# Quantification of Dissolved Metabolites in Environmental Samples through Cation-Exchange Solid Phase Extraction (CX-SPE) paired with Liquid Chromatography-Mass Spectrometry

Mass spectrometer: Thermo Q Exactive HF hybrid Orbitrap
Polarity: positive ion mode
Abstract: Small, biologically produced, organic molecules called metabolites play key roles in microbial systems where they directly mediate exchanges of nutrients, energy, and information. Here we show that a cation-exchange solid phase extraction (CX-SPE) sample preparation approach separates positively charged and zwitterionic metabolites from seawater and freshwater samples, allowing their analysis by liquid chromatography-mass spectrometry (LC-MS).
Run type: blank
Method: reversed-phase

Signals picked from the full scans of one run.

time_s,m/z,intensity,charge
614,259.170,6.2e4,-
615,258.243,5.1e4,-
615,95.050,2.7e5,-
615,181.014,4.0e4,-
615,195.102,6.0e4,-
616,470.233,5.1e4,-
616,151.005,4.0e4,-
616,442.202,1.8e5,1
616,273.091,7.1e4,-
616,313.228,7.0e4,-
616,620.292,5.5e4,-
616,181.014,4.6e4,-
616,207.175,6.6e4,-
616,222.536,6.2e4,-
617,399.251,3.0e5,1
617,318.301,1.4e5,1
618,358.980,9.6e4,-
618,148.025,1.3e5,-
618,319.041,5.5e4,-
618,181.014,4.7e4,-
618,360.978,4.6e4,-
619,322.296,2.0e5,1
619,309.206,9.4e4,-
619,327.251,7.3e4,-
619,261.243,6.7e4,-
619,305.269,1.4e5,1
619,298.058,4.0e4,-
620,424.364,3.9e4,-
620,163.076,1.9e5,-
620,365.137,1.1e5,1
620,388.212,9.9e4,1
620,343.155,9.9e4,-
620,222.535,6.3e4,-
620,360.181,5.8e4,-
621,380.150,1.1e5,-
621,362.306,6.0e4,-
621,93.041,4.3e4,-
621,384.311,4.1e4,-
622,95.044,1.7e5,-
622,312.254,6.6e4,-
622,438.083,4.1e4,-
622,356.280,1.2e5,-
622,181.015,6.2e4,-
622,444.333,4.8e4,-
622,532.385,3.9e4,-
622,293.175,1.5e5,1
622,470.197,9.2e4,-
622,400.306,5.7e4,-
622,228.106,4.3e4,-
623,453.170,4.2e4,-
623,442.202,1.4e5,1
623,430.244,7.5e4,-
623,275.201,6.6e4,-
624,124.041,1.1e5,-
624,102.041,6.4e4,-
624,226.053,5.7e4,-
624,470.233,5.2e4,-
624,196.117,4.1e4,-
624,251.201,1.5e5,-
624,191.180,5.2e4,-
624,240.232,4.7e4,-
624,109.102,4.5e4,-
624,220.079,4.4e4,-
624,128.036,4.2e4,-
625,536.244,6.6e4,-
625,300.290,6.4e4,-
626,219.175,2.0e5,1
626,181.015,5.5e4,-
626,102.092,1.7e5,-
626,294.207,5.2e4,-
626,183.989,4.3e4,-
627,380.078,8.7e4,-
627,376.212,4.0e4,-
627,249.185,2.9e5,1
627,125.046,6.1e4,-
627,293.212,1.4e5,1
627,486.192,4.0e4,-
628,219.115,5.9e4,-
628,316.285,4.2e4,-
628,183.989,4.0e4,-
629,564.239,6.7e4,-
629,467.232,5.4e4,-
629,198.602,4.9e4,-
629,388.104,4.1e4,-
629,502.242,2.1e5,1
630,493.232,5.0e4,-
630,94.547,9.1e4,-
630,461.215,7.3e4,-
630,102.041,6.8e4,-
630,269.190,4.1e4,-
630,313.180,3.9e4,-
631,327.253,2.3e5,1
631,347.212,1.3e5,1
631,548.244,4.4e4,-
632,600.469,9.7e4,-
632,437.175,6.7e4,-
632,500.208,5.4e4,-
632,362.291,4.2e4,-
632,556.443,2.2e5,1
632,165.070,6.3e4,-
632,438.083,5.1e4,-
633,233.136,7.5e4,-
633,263.237,3.9e4,-
633,124.045,3.8e4,-
633,372.136,1.4e5,1
633,299.258,5.8e4,-
634,281.248,8.5e4,-
634,407.337,6.4e4,-
634,253.216,5.1e4,-
634,331.191,4.5e4,-
634,406.057,2.3e5,-
634,473.346,6.6e4,-
634,460.291,5.7e4,-
634,269.211,5.3e4,-
634,286.238,4.5e4,-
634,131.553,4.3e4,-
634,437.215,1.1e5,1
634,429.319,8.0e4,-
634,332.965,4.8e4,-
634,356.223,4.6e4,-
634,195.123,4.3e4,-
635,380.338,2.9e5,1
635,336.311,1.4e5,1
635,311.165,1.2e5,1
635,199.112,4.5e4,-
635,151.097,4.1e4,-
635,363.311,7.6e4,-
635,247.607,4.6e4,-
635,293.212,1.4e5,1
635,341.267,5.2e4,-
636,269.190,1.3e5,1
636,288.233,1.9e5,1
636,453.258,1.0e5,-
637,269.248,6.0e4,-
637,299.306,5.7e4,-
637,385.293,5.4e4,-
637,300.269,4.7e4,-
638,209.573,4.1e4,-
638,344.158,1.0e5,-
638,312.269,5.2e4,-
639,103.038,1.2e5,-
639,124.041,1.1e5,-
639,528.203,4.0e4,-
639,222.538,5.5e4,-
639,183.989,3.9e4,-
639,296.971,2.5e5,-
639,105.034,1.1e5,-
639,232.081,9.1e4,-
640,486.192,6.5e4,1
640,644.495,5.4e4,-
640,458.824,5.2e4,-
640,238.615,4.6e4,-
640,502.851,4.5e4,-
640,181.015,5.7e4,-
640,600.469,5.6e4,-
640,524.362,5.3e4,2
641,402.250,7.5e4,-
641,277.180,1.2e5,1
641,556.443,8.1e4,-
641,126.542,6.3e4,-
641,262.144,5.0e4,-
642,480.336,8.3e4,2
642,502.349,7.2e4,-
642,151.005,4.6e4,-
642,219.607,8.5e4,2
642,436.309,4.8e4,2
642,301.141,2.3e5,1
642,512.417,1.2e5,1
642,458.322,1.1e5,-
642,292.960,9.9e4,-
642,220.597,7.2e4,-
642,121.029,4.2e4,-
642,576.239,4.2e4,-
642,324.269,4.1e4,-
643,468.390,1.4e5,1
643,205.086,1.1e5,-
643,766.532,5.2e4,-
643,810.558,4.9e4,-
643,271.206,2.0e5,1
643,324.217,1.9e5,1
643,285.112,9.8e4,-
643,222.536,6.3e4,-
643,678.479,6.0e4,-
643,297.242,4.2e4,-
643,424.364,1.7e5,1
643,228.232,1.1e5,-
644,590.427,7.9e4,-
644,722.506,4.6e4,-
644,336.311,1.9e5,1
644,380.338,1.7e5,1
644,363.311,6.8e4,-
644,634.453,6.5e4,-
645,319.285,1.0e5,-
645,341.267,6.0e4,-
645,385.293,4.5e4,-
645,364.343,4.2e4,-
645,404.135,5.5e4,-
645,273.185,4.2e4,-
645,408.054,7.8e4,-
645,299.201,4.1e4,-
646,546.401,8.8e4,1
646,102.028,7.8e4,-
646,292.285,6.7e4,-
646,475.298,5.5e4,-
646,232.094,5.1e4,-
646,275.258,1.1e5,-
647,228.631,6.1e4,-
647,211.581,5.9e4,-
647,148.025,4.0e4,-
647,121.065,4.8e4,-
648,209.077,1.1e5,-
648,315.012,5.2e4,-
648,414.322,1.4e5,-
648,420.290,1.3e5,1
648,502.375,9.2e4,-
648,375.251,6.5e4,-
648,331.226,5.1e4,-
648,398.327,4.9e4,-
648,321.243,4.3e4,-
648,271.227,4.8e4,-
648,181.015,4.7e4,-
649,458.348,9.1e4,1
649,281.169,8.4e4,-
649,238.199,8.1e4,-
649,208.117,7.5e4,-
650,370.296,2.0e5,1
650,332.295,1.3e5,-
650,365.230,8.1e4,-
650,326.269,8.0e4,-
650,419.277,4.9e4,-
650,340.285,3.9e4,-
650,333.106,1.1e5,1
650,415.325,4.0e4,-
651,258.280,3.8e4,-
651,165.091,5.3e4,-
651,411.094,1.3e5,-
651,371.102,9.9e4,-
651,305.248,5.8e4,-
652,297.083,1.9e5,-
652,223.064,1.5e5,-
652,406.139,1.5e5,1
652,434.171,1.3e5,-
652,190.072,8.4e4,-
652,234.547,6.7e4,-
652,388.306,5.4e4,-
652,354.301,4.2e4,-
652,183.989,4.2e4,-
652,232.128,7.1e4,-
652,548.244,7.4e4,1
652,181.014,4.5e4,-
653,188.564,2.9e5,-
653,267.175,2.3e5,1
653,254.248,6.0e4,-
653,199.170,5.2e4,-
654,570.459,1.9e5,1
654,232.170,7.0e4,-
654,283.097,3.9e4,-
655,614.485,5.6e4,-
655,393.305,5.4e4,-
655,390.301,4.6e4,-
655,465.379,5.9e4,-
656,531.388,6.3e4,-
656,209.573,4.1e4,-
656,108.023,3.9e4,-
656,217.076,8.4e4,-
656,330.337,7.5e4,-
656,250.072,5.5e4,-
656,190.050,2.3e5,-
656,332.965,2.1e5,1
656,343.097,1.2e5,-
656,351.100,9.1e4,-
656,487.361,8.7e4,-
656,330.170,7.4e4,-
656,397.097,6.5e4,-
656,121.029,6.2e4,-
656,181.014,5.2e4,-
657,205.086,2.9e5,1
657,443.335,1.5e5,-
657,412.249,1.3e5,1
657,421.353,9.9e4,1
657,271.206,7.0e4,-
657,239.149,5.0e4,-
657,265.253,7.4e4,-
657,222.537,6.2e4,-
657,101.980,4.3e4,-
658,192.062,1.5e5,-
658,299.128,4.3e4,-
658,220.079,3.9e4,-
658,297.243,2.4e5,1
658,231.654,7.3e4,2
658,444.338,4.5e4,-
658,377.327,1.5e5,1
658,303.232,7.2e4,-
658,422.385,6.7e4,-
658,195.123,5.2e4,-
659,378.358,6.6e4,-
659,151.097,6.6e4,-
659,380.150,4.1e4,-
659,355.282,1.2e5,-
659,269.190,1.1e5,-
659,333.300,7.4e4,-
659,181.015,5.6e4,-
660,329.211,1.1e5,1
660,399.309,9.0e4,-
660,458.276,5.4e4,-
661,95.050,2.1e5,-
661,222.537,6.1e4,-
661,128.037,3.9e4,-
661,102.092,1.7e5,-
661,334.332,4.4e4,-
662,279.232,1.8e5,-
662,584.359,4.0e4,-
662,371.243,3.9e4,-
662,208.623,2.1e5,2
662,251.131,8.3e4,-
662,393.225,6.0e4,-
662,434.276,3.9e4,-
662,306.301,5.8e4,-
662,451.218,4.5e4,-
662,289.274,4.2e4,-
663,173.133,3.0e5,1
663,231.625,2.7e5,2
663,427.234,2.4e5,1
663,255.211,2.4e5,1
663,453.234,2.4e5,1
663,467.223,2.4e5,1
663,388.270,2.2e5,1
663,330.337,1.6e5,-
663,230.618,1.3e5,2
663,462.244,1.3e5,1
663,211.112,1.1e5,-
663,210.104,9.4e4,-
663,299.201,8.4e4,-
663,424.180,6.4e4,-
663,311.256,6.2e4,-
663,301.217,6.1e4,-
663,421.217,6.1e4,-
663,223.637,5.4e4,-
663,317.653,5.3e4,-
663,416.301,5.0e4,-
663,452.359,3.9e4,-
663,393.305,1.4e5,-
663,91.030,1.2e5,-
663,325.238,7.6e4,-
663,412.207,5.9e4,-
663,188.109,5.5e4,-
663,280.236,3.9e4,-
664,101.980,4.2e4,-
664,540.333,4.6e4,1
665,111.522,4.0e4,-
665,286.311,3.9e4,-
666,102.092,1.5e5,-
666,414.304,8.1e4,-
667,439.015,4.5e4,-
667,496.307,7.4e4,-
667,222.538,6.2e4,-
667,331.227,4.5e4,-
667,314.285,4.3e4,-
667,220.079,4.0e4,-
668,377.327,4.5e4,-
668,124.043,9.8e4,-
668,364.249,4.1e4,-
669,452.280,1.5e5,1
669,319.191,6.3e4,-
669,338.285,4.5e4,-
669,430.282,4.4e4,-
670,255.232,4.9e4,-
670,408.254,2.9e5,1
670,436.286,5.8e4,-
670,124.041,9.6e4,-
670,413.209,4.2e4,-
671,326.285,4.8e4,-
671,254.248,4.5e4,-
672,109.042,7.3e4,-
672,328.321,4.6e4,-
674,299.259,2.9e5,1
674,364.228,2.2e5,1
674,414.304,8.3e4,1
675,540.448,6.4e4,-
675,230.646,4.5e4,-
675,209.077,1.1e5,-
675,408.197,5.3e4,-
675,321.243,4.5e4,-
676,301.217,1.7e5,1
677,496.422,1.4e5,1
677,222.539,6.1e4,-
677,95.050,1.7e5,-
677,344.316,4.7e4,-
677,430.281,4.7e4,-
677,457.351,4.9e4,-
678,452.395,2.6e5,1
679,95.050,1.9e5,-
679,181.015,6.6e4,-
680,111.522,4.6e4,-
680,395.241,1.3e5,1
680,247.133,1.1e5,-
680,391.342,7.2e4,-
680,413.324,4.6e4,-
680,418.317,4.3e4,-
681,181.014,6.0e4,-
